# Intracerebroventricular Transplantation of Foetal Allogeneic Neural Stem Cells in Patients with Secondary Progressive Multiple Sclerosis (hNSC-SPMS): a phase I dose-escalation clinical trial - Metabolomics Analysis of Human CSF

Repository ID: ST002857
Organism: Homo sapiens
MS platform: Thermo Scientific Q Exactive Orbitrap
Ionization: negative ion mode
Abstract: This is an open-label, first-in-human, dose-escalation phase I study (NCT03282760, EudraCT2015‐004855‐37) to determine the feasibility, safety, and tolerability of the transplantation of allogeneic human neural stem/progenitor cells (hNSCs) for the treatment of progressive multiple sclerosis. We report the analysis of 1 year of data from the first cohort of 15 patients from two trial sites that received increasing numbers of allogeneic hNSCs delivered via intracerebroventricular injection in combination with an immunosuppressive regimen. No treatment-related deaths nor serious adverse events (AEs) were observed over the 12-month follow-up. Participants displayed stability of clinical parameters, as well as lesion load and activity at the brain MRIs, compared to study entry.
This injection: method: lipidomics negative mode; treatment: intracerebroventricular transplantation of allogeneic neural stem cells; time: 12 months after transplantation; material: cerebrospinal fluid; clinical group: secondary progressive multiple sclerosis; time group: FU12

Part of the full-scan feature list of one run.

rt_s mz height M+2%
226 267.136 7.8e3 -
226 214.108 7.8e3 -
226 175.133 6.6e3 -
226 679.548 5.3e4 -
226 689.581 2.4e4 -
226 270.252 9.0e3 -
226 687.579 1.1e5 -
226 704.569 5.8e4 -
226 301.024 8.7e3 -
226 729.626 7.9e3 -
226 250.145 6.8e3 -
227 642.576 8.3e4 -
227 220.109 8.1e3 -
227 197.118 7.6e3 -
227 239.202 7.2e3 -
227 761.561 7.3e4 25
227 845.638 1.4e4 -
227 198.124 8.8e3 -
227 723.565 8.6e3 -
228 688.581 6.1e4 -
228 202.144 8.4e3 -
228 160.061 7.3e3 -
228 715.611 1.0e5 -
228 643.577 2.6e4 -
228 189.113 8.4e3 -
228 143.082 7.1e3 -
228 139.050 6.4e3 -
228 497.168 6.3e3 -
229 164.071 1.0e4 -
229 215.093 9.4e3 -
229 160.097 8.9e3 -
229 365.219 8.2e3 -
229 524.112 7.9e3 -
229 307.195 7.7e3 -
229 286.203 7.0e3 -
229 478.217 6.8e3 -
229 737.518 1.2e4 -
229 253.156 9.6e3 -
229 195.969 8.3e3 -
229 787.674 3.5e4 -
229 257.176 9.5e3 -
229 485.004 9.3e3 -
229 265.947 8.2e3 -
230 716.614 5.7e4 -
230 849.669 1.0e4 -
230 135.055 8.6e3 -
230 219.114 7.8e3 -
230 646.132 9.9e3 -
230 327.193 8.7e3 -
230 275.045 7.1e3 -
231 823.647 1.3e4 -
231 551.033 9.8e3 -
231 906.662 8.9e3 -
231 243.180 7.9e3 -
231 175.133 7.1e3 -
231 202.098 9.9e3 -
232 691.566 1.2e4 -
232 647.130 1.0e4 -
232 479.256 1.0e4 -
232 596.122 7.4e3 -
232 821.648 2.0e4 -
232 223.109 1.0e4 -
232 205.098 9.3e3 -
232 240.124 7.6e3 -
232 228.111 6.3e3 -
233 418.196 8.7e3 -
233 184.134 7.0e3 -
233 147.055 6.0e3 -
233 848.668 1.6e4 -
233 292.204 1.2e4 -
233 582.105 7.8e3 -
233 1016.854 7.7e3 -
233 192.077 7.1e3 -
234 195.969 7.8e3 -
234 188.092 7.7e3 -
234 475.384 7.4e3 -
234 905.659 1.2e4 -
234 262.156 1.1e4 -
234 218.999 8.8e3 -
234 204.124 8.1e3 -
234 743.380 7.7e3 -
234 179.991 6.9e3 -
234 142.086 6.2e3 -
234 860.710 1.4e4 -
234 788.674 1.2e4 -
234 247.014 9.1e3 -
234 221.049 7.2e3 -
234 194.118 6.9e3 -
234 207.087 6.9e3 -
235 990.838 8.7e3 -
235 229.164 5.9e3 -
235 174.954 5.7e3 -
235 448.065 9.9e3 -
236 213.113 7.6e3 -
236 385.173 7.1e3 -
236 773.635 2.5e4 -
236 859.708 2.2e4 -
236 822.650 1.3e4 -
236 167.090 1.1e4 -
236 191.082 9.9e3 -
236 306.201 8.7e3 -
236 365.219 8.5e3 -
236 485.004 8.1e3 -
237 389.290 9.6e3 -
237 189.113 9.0e3 -
237 455.203 7.6e3 -
237 596.102 6.9e3 -
237 245.151 1.0e4 -
237 554.347 9.8e3 -
237 208.097 9.1e3 -
237 438.177 7.0e3 -
238 1097.957 9.9e3 -
238 503.203 9.4e3 -
238 145.086 9.3e3 -
238 454.172 9.2e3 -
238 223.120 8.5e3 -
238 929.768 8.5e3 -
238 175.097 7.3e3 -
238 391.192 6.5e3 -
238 250.145 7.6e3 -
238 270.252 7.4e3 -
238 582.378 6.6e3 -
239 175.087 1.0e4 -
239 171.066 9.1e3 -
239 1016.855 9.1e3 -
239 239.159 8.8e3 -
239 1073.845 8.7e3 -
239 502.209 8.4e3 -
239 204.124 8.0e3 -
239 596.122 7.9e3 -
239 142.050 7.7e3 -
239 292.062 1.8e4 -
239 217.119 1.6e4 -
239 201.113 9.8e3 -
239 216.880 7.3e3 -
240 187.108 1.1e4 -
240 205.159 1.0e4 -
240 143.082 7.4e3 -
240 179.071 7.4e3 -
240 229.144 1.1e4 -
240 360.977 7.5e3 -
240 191.983 7.5e3 -
240 173.092 2.5e4 -
240 702.543 9.6e3 -
241 673.098 8.8e3 -
241 160.097 9.1e3 -
241 128.034 7.4e3 -
241 174.954 7.0e3 -
242 159.102 1.0e4 -
242 195.077 9.0e3 -
242 142.086 7.7e3 -
242 301.024 9.6e3 -
242 202.098 9.2e3 -
242 318.993 9.0e3 -
242 205.098 8.8e3 -
243 159.077 1.9e4 -
243 231.143 1.1e4 -
243 126.055 1.0e4 -
243 196.842 7.4e3 -
243 203.990 7.0e3 -
243 155.070 6.5e3 -
243 185.030 6.5e3 -
243 519.104 1.0e4 -
243 689.581 8.8e3 -
243 285.271 8.4e3 -
243 216.880 7.7e3 -
243 162.019 7.3e3 -
243 290.969 7.0e3 -
243 243.180 6.9e3 -
244 265.947 8.3e3 -
244 221.049 8.1e3 -
244 225.186 8.1e3 -
244 127.050 1.5e4 -
244 173.081 1.1e4 -
244 233.155 9.5e3 -
244 343.304 8.2e3 -
244 235.145 8.5e3 -
245 213.124 9.5e3 -
245 596.102 9.1e3 -
245 197.930 8.1e3 -
245 143.081 7.7e3 -
245 144.066 2.8e4 -
245 567.007 1.1e4 -
245 1073.846 8.6e3 -
245 497.168 7.9e3 -
245 582.378 7.8e3 -
245 199.097 7.6e3 -
245 175.133 7.4e3 -
245 160.061 6.4e3 -
246 646.132 9.4e3 -
246 194.093 8.6e3 -
246 239.159 7.8e3 -
246 425.277 9.2e3 -
246 196.842 7.8e3 -
247 232.965 2.3e4 -
247 189.113 8.1e3 -
247 289.033 6.7e3 -
247 231.135 2.4e4 -
247 199.046 1.0e4 -
247 551.033 9.1e3 -
